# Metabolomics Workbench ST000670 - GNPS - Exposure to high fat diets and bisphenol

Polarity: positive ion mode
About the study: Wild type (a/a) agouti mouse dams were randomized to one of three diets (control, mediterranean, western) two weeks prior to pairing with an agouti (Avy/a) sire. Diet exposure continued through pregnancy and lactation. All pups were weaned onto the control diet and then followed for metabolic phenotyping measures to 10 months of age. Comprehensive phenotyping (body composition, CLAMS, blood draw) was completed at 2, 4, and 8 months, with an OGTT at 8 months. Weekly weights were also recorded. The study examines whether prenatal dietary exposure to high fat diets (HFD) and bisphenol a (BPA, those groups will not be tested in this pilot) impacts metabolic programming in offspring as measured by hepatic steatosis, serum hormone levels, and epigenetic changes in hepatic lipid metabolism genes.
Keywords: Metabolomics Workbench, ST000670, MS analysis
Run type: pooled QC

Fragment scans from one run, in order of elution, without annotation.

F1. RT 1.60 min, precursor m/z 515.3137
masses = { 515.313,184.073,478.327,104.108,313.273,125.001,496.338,449.196,485.775,478.259,419.252,240.098,475.210,479.333,86.097,437.197,258.111,334.959 };
heights = { 1.000,0.823,0.401,0.224,0.212,0.122,0.100,0.068,0.062,0.061,0.055,0.040,0.038,0.035,0.027,0.021,0.019,0.019 };

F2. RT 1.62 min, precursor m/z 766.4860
masses = { 518.320,556.438,519.323,459.247,371.227,460.247,520.325,539.418,521.411,515.311,498.348,496.340,133.085,104.107,534.287,503.408,177.110,526.301 };
heights = { 1.000,0.524,0.453,0.256,0.249,0.077,0.053,0.045,0.040,0.034,0.033,0.031,0.031,0.029,0.026,0.024,0.021,0.021 };

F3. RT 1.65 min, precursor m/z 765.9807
masses = { 518.319,522.354,184.072,459.246,519.321,504.346 };
heights = { 1.000,0.304,0.263,0.229,0.093,0.023 };

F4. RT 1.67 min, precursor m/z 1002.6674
masses = { 991.669,1002.656,496.338,992.673,518.320,478.327,184.072,599.436 };
heights = { 1.000,0.894,0.459,0.107,0.078,0.046,0.027,0.021 };

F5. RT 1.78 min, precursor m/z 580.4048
masses = { 522.355,184.073,580.407,504.342 };
heights = { 1.000,0.121,0.118,0.049 };

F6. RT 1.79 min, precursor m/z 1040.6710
masses = { 1040.671,544.336,518.321,545.341,519.324,485.264,459.249,522.354,546.345,746.558,1037.332,460.249,560.307,486.269 };
heights = { 1.000,0.145,0.098,0.063,0.040,0.023,0.019,0.014,0.010,0.009,0.006,0.006,0.006,0.005 };

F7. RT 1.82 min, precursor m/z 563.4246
masses = { 563.427,560.311,339.250,501.238,504.242,247.168,283.188 };
heights = { 1.000,0.277,0.236,0.072,0.015,0.011,0.007 };

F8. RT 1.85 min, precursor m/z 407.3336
masses = { 195.123,363.309,380.337,338.208,325.211,133.086,320.199,177.111,347.189,337.197,380.223,365.221,151.096 };
heights = { 1.000,0.772,0.572,0.268,0.154,0.123,0.095,0.062,0.043,0.035,0.022,0.022,0.021 };

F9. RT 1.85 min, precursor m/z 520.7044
masses = { 184.073,510.355,492.346,125.001,502.330,401.197,327.288,461.252,104.107 };
heights = { 1.000,0.825,0.096,0.052,0.038,0.037,0.036,0.024,0.022 };

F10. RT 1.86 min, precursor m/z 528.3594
masses = { 184.073,528.361,522.355,504.343,469.290,339.290,125.000,487.203,445.271,104.108,425.265 };
heights = { 1.000,0.639,0.578,0.210,0.192,0.106,0.066,0.061,0.042,0.026,0.023 };

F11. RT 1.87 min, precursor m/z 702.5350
masses = { 702.537,503.308,658.511,133.086,459.280,177.112,685.511,89.060,221.139,415.255 };
heights = { 1.000,0.156,0.110,0.045,0.043,0.031,0.015,0.011,0.010,0.007 };

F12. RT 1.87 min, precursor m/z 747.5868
masses = { 702.536,503.306,548.334,547.332,133.086,177.112,730.540,685.506,658.506,221.140 };
heights = { 1.000,0.238,0.152,0.083,0.082,0.065,0.037,0.023,0.022,0.021 };

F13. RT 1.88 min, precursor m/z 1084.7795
masses = { 544.336,1084.771,747.566,548.334,702.539,485.261,547.328 };
heights = { 1.000,0.544,0.515,0.059,0.050,0.045,0.028 };

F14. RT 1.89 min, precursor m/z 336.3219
masses = { 151.096,319.286,336.320,89.060,133.085,301.287 };
heights = { 1.000,0.348,0.286,0.227,0.072,0.022 };

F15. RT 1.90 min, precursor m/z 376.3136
masses = { 376.318,319.288,336.320,151.096,335.172,221.228,292.986,301.288,341.229,333.160,353.183,341.306,337.199,336.130,274.976 };
heights = { 1.000,0.105,0.102,0.069,0.065,0.015,0.012,0.012,0.011,0.007,0.007,0.006,0.006,0.006,0.006 };

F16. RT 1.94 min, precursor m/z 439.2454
masses = { 337.204,439.246,319.192,379.214,435.169,229.001,135.079,207.101,263.129,355.214,379.247,183.042,379.110,133.065,161.132,338.207,159.119,165.029 };
heights = { 1.000,0.366,0.275,0.220,0.211,0.086,0.067,0.061,0.058,0.051,0.050,0.041,0.034,0.034,0.030,0.029,0.029,0.027 };

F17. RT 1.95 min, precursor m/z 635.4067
masses = { 635.411,570.455,371.226,511.280,570.353,177.112,133.086,553.429,283.171,327.199 };
heights = { 1.000,0.341,0.181,0.028,0.027,0.026,0.026,0.014,0.012,0.011 };

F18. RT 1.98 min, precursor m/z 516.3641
masses = { 482.358,516.362,457.289,482.403,283.175,184.074,413.263,104.108,327.291,465.376 };
heights = { 1.000,0.933,0.342,0.104,0.101,0.067,0.050,0.040,0.032,0.031 };

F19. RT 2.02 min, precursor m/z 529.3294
masses = { 184.074,510.354,492.342,327.291,125.000,433.272,104.107,258.111,329.210 };
heights = { 1.000,0.453,0.240,0.111,0.080,0.031,0.025,0.023,0.020 };

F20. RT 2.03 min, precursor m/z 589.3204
masses = { 510.354,589.326,59.062,184.073,492.343,568.410 };
heights = { 1.000,0.971,0.160,0.115,0.064,0.062 };

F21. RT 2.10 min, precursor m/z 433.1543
masses = { 433.153,377.089,321.028,335.176,279.113,147.116,223.051,244.997,271.205,283.263,215.143,372.346,57.072,147.020,241.062,159.080,213.162,243.174 };
heights = { 1.000,0.222,0.113,0.097,0.063,0.062,0.059,0.053,0.045,0.045,0.041,0.038,0.020,0.016,0.015,0.014,0.012,0.009 };

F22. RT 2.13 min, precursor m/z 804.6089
masses = { 804.602,716.550,591.357,503.306,133.085,177.111,787.575,716.451,221.139,802.030,547.333,89.060 };
heights = { 1.000,0.199,0.103,0.037,0.028,0.021,0.012,0.008,0.007,0.007,0.006,0.005 };

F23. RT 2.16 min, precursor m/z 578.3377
masses = { 569.229,578.338,533.278,569.415,119.085,531.274,120.088,399.205,263.129,133.064,264.129,398.203,532.278 };
heights = { 1.000,0.572,0.293,0.200,0.134,0.067,0.059,0.038,0.030,0.030,0.027,0.026,0.026 };

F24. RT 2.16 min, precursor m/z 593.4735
masses = { 593.475,578.335,569.230,533.283,569.415,558.457,511.197,576.468,578.488,575.471,264.133,477.115,557.456,413.189,263.132,399.207,532.290,533.348 };
heights = { 1.000,0.940,0.671,0.547,0.180,0.154,0.139,0.126,0.097,0.082,0.081,0.080,0.077,0.063,0.057,0.057,0.055,0.050 };

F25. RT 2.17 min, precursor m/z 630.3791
masses = { 618.475,618.377,630.378,531.273,119.085,100.113,397.200,263.131,616.519,593.475,569.228,618.183 };
heights = { 1.000,0.881,0.737,0.171,0.061,0.050,0.046,0.041,0.032,0.030,0.021,0.020 };

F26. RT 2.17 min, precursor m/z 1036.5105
masses = { 531.274,548.301,1036.509,760.577,397.200,547.333,547.271,119.086,411.179 };
heights = { 1.000,0.529,0.375,0.269,0.053,0.047,0.034,0.033,0.023 };

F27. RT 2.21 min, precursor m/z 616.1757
masses = { 616.175,599.463,589.324,557.162,337.235,338.236,599.296,614.493,582.246,556.254,336.218,531.271,556.431,498.148,599.424,581.450,599.399,581.473 };
heights = { 1.000,0.412,0.152,0.119,0.045,0.038,0.031,0.026,0.024,0.023,0.017,0.017,0.016,0.016,0.015,0.014,0.014,0.014 };

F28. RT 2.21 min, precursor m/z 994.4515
masses = { 489.216,616.459,616.175,994.452,506.241,433.152,546.351,377.090,557.164,921.363,977.429,676.232,865.293,615.457,865.317,487.280,599.456,616.334 };
heights = { 1.000,0.716,0.522,0.450,0.384,0.363,0.341,0.130,0.124,0.109,0.085,0.056,0.052,0.047,0.033,0.030,0.029,0.029 };

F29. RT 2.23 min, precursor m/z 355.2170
masses = { 331.214,313.204,295.196,345.230,349.228,274.273,338.231,315.208 };
heights = { 1.000,0.740,0.175,0.049,0.036,0.035,0.028,0.021 };

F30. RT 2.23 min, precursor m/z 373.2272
masses = { 355.281,331.215,313.205,295.193,373.232,284.270,355.226 };
heights = { 1.000,0.356,0.254,0.039,0.030,0.025,0.024 };
